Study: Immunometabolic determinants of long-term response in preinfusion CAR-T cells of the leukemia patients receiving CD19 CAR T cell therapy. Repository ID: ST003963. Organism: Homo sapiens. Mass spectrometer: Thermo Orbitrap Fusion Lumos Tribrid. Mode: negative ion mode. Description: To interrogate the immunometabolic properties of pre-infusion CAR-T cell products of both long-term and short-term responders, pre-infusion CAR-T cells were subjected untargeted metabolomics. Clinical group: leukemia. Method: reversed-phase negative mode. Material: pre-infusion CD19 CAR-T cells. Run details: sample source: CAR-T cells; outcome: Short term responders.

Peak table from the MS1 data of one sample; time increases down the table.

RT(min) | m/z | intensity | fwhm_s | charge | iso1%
11.87 | 573.0212 | 1.5e5 | 14 | - | -
11.87 | 613.0145 | 1.5e5 | 14 | - | -
11.89 | 202.1256 | 3.1e5 | 6 | - | -
11.89 | 513.0005 | 1.8e5 | 11 | - | -
11.89 | 518.9915 | 1.6e5 | 12 | - | -
11.89 | 407.1879 | 1.6e5 | 5 | - | -
11.89 | 499.0227 | 1.5e5 | 14 | - | -
11.89 | 593.0078 | 1.5e5 | 8 | - | -
11.89 | 199.0219 | 1.5e5 | 6 | - | -
11.89 | 504.9947 | 1.4e5 | 14 | - | -
11.89 | 605.0283 | 1.2e5 | 5 | - | -
11.89 | 367.9194 | 1.1e5 | 4 | - | -
11.89 | 445.0318 | 9.4e4 | 18 | - | -
11.90 | 532.9264 | 2.6e5 | 4 | - | -
11.90 | 583.0035 | 1.8e5 | 12 | - | -
11.90 | 212.9109 | 1.7e5 | 7 | - | -
11.90 | 562.9968 | 1.7e5 | 6 | - | -
11.90 | 494.9924 | 1.6e5 | 13 | - | -
11.90 | 573.0009 | 1.6e5 | 14 | - | -
11.90 | 424.1780 | 1.5e5 | 4 | - | -
11.90 | 254.9877 | 1.5e5 | 16 | - | -
11.90 | 557.0075 | 1.5e5 | 11 | - | -
11.90 | 121.9442 | 1.3e5 | 3 | - | -
11.90 | 325.0109 | 1.3e5 | 16 | - | -
11.90 | 623.0189 | 1.3e5 | 10 | - | -
11.90 | 520.9879 | 1.3e5 | 11 | - | -
11.90 | 136.8918 | 1.2e5 | 6 | - | -
11.90 | 270.9814 | 1.1e5 | 7 | - | -
11.90 | 633.0001 | 9.9e4 | 4 | - | -
11.90 | 536.9822 | 9.4e4 | 8 | - | -
11.90 | 287.0130 | 9.2e4 | 8 | - | -
11.90 | 473.2835 | 9.2e4 | 3 | - | -
11.90 | 609.0401 | 8.9e4 | 9 | - | -
11.91 | 119.9471 | 3.3e5 | 6 | - | -
11.91 | 382.1313 | 2.7e5 | 3 | - | -
11.91 | 513.0199 | 2.3e5 | 12 | - | -
11.91 | 350.9285 | 1.5e5 | 3 | - | -
11.91 | 129.0195 | 7.2e4 | 17 | - | -
11.92 | 365.1409 | 2.3e5 | 3 | - | -
11.92 | 321.2108 | 2.3e5 | 3 | - | -
11.92 | 497.1681 | 1.5e5 | 5 | - | -
11.92 | 687.0325 | 1.2e5 | 5 | - | -
11.92 | 486.9039 | 9.8e4 | 4 | - | -
11.93 | 201.3523 | 1.8e5 | 4 | - | -
11.93 | 323.9098 | 1.6e5 | 3 | - | -
11.93 | 418.9166 | 1.1e5 | 5 | - | -
11.93 | 391.8975 | 1.1e5 | 2 | - | -
11.93 | 459.8847 | 9.2e4 | 3 | - | -
11.93 | 260.9976 | 6.6e4 | 6 | - | -
11.94 | 202.0455 | 3.1e5 | 3 | - | -
11.94 | 401.9260 | 3.0e5 | 4 | - | -
11.94 | 469.9135 | 2.8e5 | 4 | - | -
11.94 | 265.9510 | 2.6e5 | 6 | - | -
11.94 | 238.9318 | 2.3e5 | 4 | - | -
11.94 | 537.9012 | 2.2e5 | 3 | - | -
11.94 | 374.9070 | 1.9e5 | 4 | - | -
11.94 | 102.9570 | 1.3e5 | 5 | - | -
11.94 | 308.9166 | 1.0e5 | 3 | - | -
11.94 | 332.9226 | 7.6e4 | 3 | - | -
11.94 | 807.5680 | 7.5e4 | 6 | - | -
11.95 | 306.9196 | 2.6e5 | 5 | - | -
11.95 | 656.8861 | 1.8e5 | 3 | - | -
11.95 | 442.8945 | 1.8e5 | 4 | - | -
11.95 | 510.8818 | 1.5e5 | 4 | - | -
11.95 | 605.8885 | 1.4e5 | 3 | - | -
11.95 | 468.8972 | 1.1e5 | 3 | - | -
11.95 | 724.8736 | 1.1e5 | 3 | - | -
11.95 | 594.4121 | 1.0e5 | 10 | - | -
11.95 | 646.8577 | 1.0e5 | 3 | - | -
11.95 | 233.1547 | 8.0e4 | 178 | - | -
11.95 | 604.8726 | 7.5e4 | 3 | - | -
11.95 | 337.0108 | 7.0e4 | 6 | - | -
11.95 | 714.8456 | 5.7e4 | 4 | - | -
11.96 | 578.8695 | 1.3e5 | 4 | - | -
11.96 | 536.8851 | 1.1e5 | 3 | - | -
11.96 | 742.5409 | 9.8e4 | 6 | - | -
11.96 | 342.8732 | 8.4e4 | 3 | - | -
11.96 | 672.8601 | 7.3e4 | 2 | - | -
11.96 | 183.9920 | 7.3e4 | 8 | - | -
11.96 | 410.8606 | 5.3e4 | 3 | - | -
11.97 | 101.9339 | 1.3e5 | 7 | - | -
11.97 | 367.9069 | 7.4e4 | 5 | - | -
11.97 | 299.9194 | 7.0e4 | 6 | - | -
11.97 | 132.9912 | 5.8e4 | 5 | - | -
11.97 | 128.9287 | 5.3e4 | 7 | - | -
11.97 | 202.9919 | 5.0e4 | 4 | - | -
11.97 | 133.9238 | 6.5e4 | 7 | - | -
11.97 | 184.9166 | 6.4e4 | 3 | - | -
11.97 | 171.0079 | 5.3e4 | 6 | - | -
11.97 | 142.9291 | 5.2e4 | 6 | - | -
11.97 | 113.9264 | 5.1e4 | 7 | - | -
11.97 | 258.9818 | 4.9e4 | 4 | - | -
11.98 | 205.0090 | 6.3e4 | 6 | - | -
11.98 | 166.9938 | 5.3e4 | 6 | - | -
11.99 | 118.9244 | 1.1e5 | 5 | - | -
12.00 | 202.0300 | 1.0e5 | 4 | - | -
12.00 | 394.8910 | 5.0e4 | 5 | - | -
12.01 | 396.8916 | 1.8e5 | 4 | - | -
12.01 | 398.8871 | 5.7e4 | 3 | - | -
12.01 | 464.8788 | 5.7e4 | 3 | - | -
